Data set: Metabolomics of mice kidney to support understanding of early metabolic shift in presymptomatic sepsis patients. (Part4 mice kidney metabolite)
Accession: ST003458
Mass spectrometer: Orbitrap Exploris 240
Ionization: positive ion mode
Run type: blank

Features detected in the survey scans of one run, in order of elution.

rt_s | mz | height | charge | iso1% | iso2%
331 | 611.262 | 3.2e5 | - | - | -
331 | 623.256 | 3.2e5 | 2 | 71 | -
331 | 745.428 | 3.1e5 | - | - | -
331 | 595.288 | 3.0e5 | - | - | -
331 | 172.124 | 2.9e5 | - | - | -
331 | 679.348 | 2.6e5 | - | - | -
331 | 604.278 | 2.5e5 | - | - | -
331 | 822.341 | 2.2e5 | - | - | -
331 | 423.167 | 2.2e5 | - | - | -
331 | 697.824 | 2.1e5 | - | - | -
331 | 156.126 | 2.0e5 | - | - | -
331 | 113.087 | 2.0e5 | - | - | -
331 | 622.754 | 2.0e5 | - | - | -
331 | 400.178 | 2.0e5 | - | - | -
331 | 800.358 | 1.9e5 | - | - | -
331 | 811.351 | 1.8e5 | - | - | -
331 | 480.264 | 1.7e5 | - | - | -
331 | 686.832 | 1.7e5 | - | - | -
331 | 136.081 | 1.7e5 | - | - | -
331 | 315.064 | 1.6e5 | - | - | -
331 | 155.097 | 1.6e5 | - | - | -
331 | 385.213 | 1.5e5 | - | - | -
331 | 218.100 | 1.5e5 | - | - | -
331 | 108.086 | 1.5e5 | - | - | -
331 | 258.089 | 1.5e5 | - | - | -
331 | 291.064 | 1.5e5 | - | - | -
331 | 447.190 | 1.4e5 | - | - | -
331 | 709.317 | 1.4e5 | - | - | -
331 | 272.066 | 1.4e5 | - | - | -
331 | 769.423 | 1.4e5 | - | - | -
331 | 804.867 | 1.4e5 | - | - | -
331 | 273.055 | 1.3e5 | - | - | -
331 | 803.864 | 1.3e5 | - | - | -
331 | 814.355 | 1.2e5 | - | - | -
331 | 795.377 | 1.2e5 | - | - | -
331 | 112.080 | 1.1e5 | - | - | -
331 | 678.847 | 1.1e5 | - | - | -
331 | 212.092 | 1.0e5 | - | - | -
331 | 255.232 | 9.4e4 | - | - | -
331 | 906.900 | 9.0e4 | - | - | -
